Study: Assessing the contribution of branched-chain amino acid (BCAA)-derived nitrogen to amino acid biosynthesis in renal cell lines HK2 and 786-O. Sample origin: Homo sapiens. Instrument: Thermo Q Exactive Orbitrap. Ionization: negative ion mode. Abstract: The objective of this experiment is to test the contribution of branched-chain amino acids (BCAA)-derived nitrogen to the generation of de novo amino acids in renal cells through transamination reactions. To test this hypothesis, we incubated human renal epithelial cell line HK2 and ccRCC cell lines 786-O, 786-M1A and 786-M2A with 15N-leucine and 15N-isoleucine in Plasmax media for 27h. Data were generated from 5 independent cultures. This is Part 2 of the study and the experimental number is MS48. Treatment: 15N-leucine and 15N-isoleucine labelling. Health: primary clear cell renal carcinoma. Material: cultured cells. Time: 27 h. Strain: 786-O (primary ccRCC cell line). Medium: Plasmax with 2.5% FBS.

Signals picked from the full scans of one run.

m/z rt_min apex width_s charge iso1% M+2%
80.917 5.40 5.4e5 6 - - -
78.919 5.40 4.7e5 5 - - -
142.917 5.40 3.1e5 8 - - -
231.995 5.40 2.9e5 24 - - -
128.010 5.40 6.1e4 20 - - -
94.983 5.40 5.2e4 37 - - -
125.900 5.42 1.6e5 8 - - -
160.849 5.42 9.5e4 29 - - -
146.082 5.44 6.5e4 22 - - -
116.071 5.46 3.9e5 5 - - -
243.061 5.46 1.0e5 18 - - -
138.019 5.48 6.3e5 10 - - -
249.781 5.48 2.0e5 23 - - -
247.783 5.48 1.1e5 22 - - -
312.913 5.48 9.1e4 36 - - -
268.923 5.48 7.4e4 34 - - -
117.068 5.50 1.8e5 12 - - -
188.939 5.50 1.6e5 182 - - -
260.779 5.50 1.3e5 18 - - -
251.779 5.50 1.1e5 19 - - -
158.851 5.50 6.4e4 26 - - -
268.739 5.50 5.8e4 33 - - -
222.764 5.52 4.4e5 24 - - -
95.980 5.52 3.5e5 71 - - -
220.766 5.52 2.0e5 22 - - -
206.949 5.52 1.0e5 43 - - -
140.978 5.52 8.9e4 192 - - -
226.760 5.52 8.1e4 23 - - -
332.858 5.55 3.2e5 27 1 17 -
300.008 5.55 1.7e5 24 - - -
117.068 5.57 2.0e5 5 - - -
334.895 5.57 1.7e5 36 - - -
302.006 5.57 1.6e5 24 - - -
256.783 5.57 1.1e5 22 - - -
258.981 5.57 9.9e4 15 - - -
253.883 5.57 8.6e4 23 - - -
331.860 5.57 5.4e4 23 - - -
258.781 5.59 2.2e5 20 - - -
400.867 5.59 1.1e5 36 - - -
219.186 5.59 9.0e4 52 - - -
183.081 5.61 1.8e5 5 - - -
168.049 5.61 9.2e4 202 - - -
206.046 5.61 6.8e4 94 - - -
142.917 5.63 5.6e5 23 - - -
171.847 5.63 3.9e5 22 - - -
224.762 5.63 3.0e5 24 - - -
165.894 5.63 2.7e5 26 - - -
180.826 5.63 6.8e4 21 - - -
266.740 5.63 5.5e4 34 - - -
135.029 5.65 7.0e5 8 - - -
140.919 5.65 5.7e5 26 - - -
330.860 5.65 3.7e5 23 - - -
182.824 5.65 1.2e5 19 - - -
255.881 5.65 8.3e4 26 - - -
260.979 5.65 7.7e4 17 - - -
256.878 5.65 6.1e4 24 - - -
78.919 5.67 7.8e5 18 - - -
137.986 5.67 6.4e4 28 - - -
269.745 5.67 5.8e4 23 - - -
184.822 5.67 5.3e4 20 - - -
163.896 5.70 2.9e5 23 - - -
76.970 5.70 2.3e5 14 - - -
267.747 5.70 1.1e5 12 - - -
312.010 5.70 5.4e4 40 - - -
164.092 5.72 6.1e5 15 1 7 -
214.832 5.72 3.9e5 11 - - -
125.125 5.72 2.8e5 9 - - -
246.016 5.72 1.8e5 17 - - -
244.018 5.72 1.6e5 17 - - -
132.867 5.72 1.4e5 4 - - -
290.036 5.72 1.1e5 17 - - -
239.059 5.72 1.1e5 229 - - -
146.965 5.74 4.2e5 34 - - -
200.023 5.74 4.1e5 28 - - -
117.068 5.74 3.4e5 22 - - -
126.905 5.74 2.4e5 105 - - -
298.086 5.74 1.3e5 17 - - -
208.104 5.74 5.9e4 15 - - -
223.797 5.76 2.7e5 11 - - -
127.897 5.76 2.4e5 18 - - -
221.800 5.76 2.2e5 13 - - -
225.795 5.76 1.6e5 11 - - -
263.182 5.76 1.1e5 15 - - -
271.232 5.76 8.2e4 14 - - -
155.107 5.76 6.5e4 122 - - -
121.029 5.80 6.7e5 5 - - -
125.900 5.80 6.1e5 17 - - -
134.894 5.80 4.3e5 5 - - -
167.836 5.82 4.5e5 5 - - -
178.814 5.82 4.1e5 19 - - -
180.812 5.82 1.8e5 18 - - -
176.817 5.85 2.5e5 20 - - -
123.115 5.85 2.0e5 24 - - -
286.890 5.85 6.0e4 10 - - -
119.947 5.87 1.8e5 18 - - -
182.080 5.87 1.8e5 11 - - -
174.029 5.87 1.1e5 11 - - -
138.875 5.87 1.0e5 16 - - -
180.925 5.87 9.3e4 13 - - -
246.897 5.87 8.5e4 10 - - -
211.785 5.87 7.6e4 13 - - -
184.077 5.87 6.1e4 13 - - -
92.928 5.89 3.2e5 5 - - -
213.783 5.89 1.2e5 13 - - -
215.781 5.89 8.8e4 11 - - -
136.877 5.91 1.2e5 13 - - -
121.944 5.91 6.6e4 25 - - -
126.126 5.91 6.2e4 18 - - -
199.133 5.91 5.9e4 206 - - -
129.092 5.93 4.8e5 19 - - -
94.925 5.93 3.2e5 6 - - -
224.803 5.93 1.1e5 24 - - -
198.892 5.93 6.4e4 10 - - -
114.056 5.95 4.9e5 5 - - -
195.810 5.95 1.0e5 30 - - -
219.163 5.95 8.9e4 51 - - -
94.993 5.95 5.4e4 24 - - -
238.884 5.95 5.2e4 9 - - -
135.894 5.97 2.6e5 9 - - -
202.066 5.97 1.8e5 28 - - -
197.807 5.97 1.5e5 24 - - -
175.825 5.97 5.2e4 24 - - -
121.029 5.99 6.7e5 10 - - -
200.069 5.99 4.7e5 29 - - -
168.836 5.99 2.6e5 40 - - -
174.828 5.99 1.0e5 10 - - -
94.982 5.99 8.4e4 6 - - -
226.800 5.99 6.9e4 21 - - -
151.061 5.99 6.5e4 21 - - -
250.834 5.99 5.4e4 9 - - -
92.928 6.01 7.6e5 8 - - -
154.036 6.01 2.2e5 43 - - -
346.878 6.01 2.0e5 18 1 19 46
115.053 6.01 1.2e5 6 - - -
199.804 6.01 5.6e4 30 - - -
130.957 6.03 5.1e5 8 - - -
172.829 6.03 2.4e5 39 - - -
365.888 6.03 1.1e5 16 - - -
138.019 6.05 6.4e5 21 - - -
173.828 6.05 5.9e5 33 - - -
230.043 6.05 1.2e5 26 - - -
310.901 6.05 1.1e5 24 - - -
225.991 6.05 8.2e4 29 - - -
132.862 6.05 5.4e4 8 - - -
100.985 6.08 6.0e5 16 - - -
170.833 6.08 4.7e5 38 - - -
331.127 6.08 1.2e5 14 - - -
172.842 6.08 7.8e4 25 - - -
288.085 6.08 5.3e4 16 - - -
189.034 6.10 2.8e5 19 - - -
125.900 6.10 1.8e5 10 - - -
333.011 6.10 5.6e4 12 - - -
232.040 6.10 5.2e4 19 - - -
187.037 6.12 7.6e5 18 - - -
174.839 6.12 9.1e4 29 - - -
419.175 6.12 7.1e4 37 - - -
155.865 6.12 5.6e4 21 - - -
147.029 6.14 7.4e4 34 - - -
176.056 6.14 7.0e4 26 - - -
146.045 6.14 7.0e4 17 - - -
130.957 6.16 6.3e5 12 - - -
115.059 6.18 4.3e5 7 - - -
417.179 6.18 1.5e5 37 - - -
118.951 6.18 1.1e5 50 - - -
256.058 6.20 3.0e5 40 - - -
141.923 6.20 2.5e5 20 - - -
255.034 6.20 1.2e5 19 - - -
258.055 6.20 1.2e5 30 1 26 -
269.900 6.20 1.1e5 49 - - -
170.029 6.20 1.0e5 34 - - -
153.868 6.20 8.5e4 36 - - -
103.999 6.22 5.6e5 158 - - -
137.891 6.22 1.6e5 40 - - -
331.149 6.22 1.5e5 29 - - -
265.147 6.22 9.7e4 34 - - -
244.118 6.22 9.1e4 39 - - -
125.899 6.22 8.4e4 7 - - -
96.960 6.22 8.3e4 11 - - -
191.019 6.22 7.8e4 25 - - -
215.092 6.22 6.8e4 34 - - -
176.843 6.22 6.7e4 37 - - -
411.088 6.22 6.5e4 19 - - -
114.043 6.22 5.8e4 15 - - -
132.872 6.22 5.6e4 9 - - -
227.128 6.22 5.5e4 41 - - -
189.076 6.24 1.1e5 32 - - -
140.071 6.24 1.1e5 33 - - -
330.155 6.24 8.5e4 30 - - -
223.108 6.24 5.8e4 27 - - -
138.860 6.26 3.9e5 31 - - -
111.020 6.26 3.3e5 11 - - -
316.139 6.26 6.7e4 29 - - -
114.052 6.26 5.5e4 15 - - -
212.023 6.28 3.4e5 37 - - -
132.954 6.28 2.7e5 34 - - -
327.132 6.28 8.0e4 19 - - -
135.894 6.30 4.4e5 14 - - -
141.923 6.30 2.5e5 58 - - -
328.167 6.30 1.9e5 32 - - -
125.900 6.30 9.5e4 12 - - -
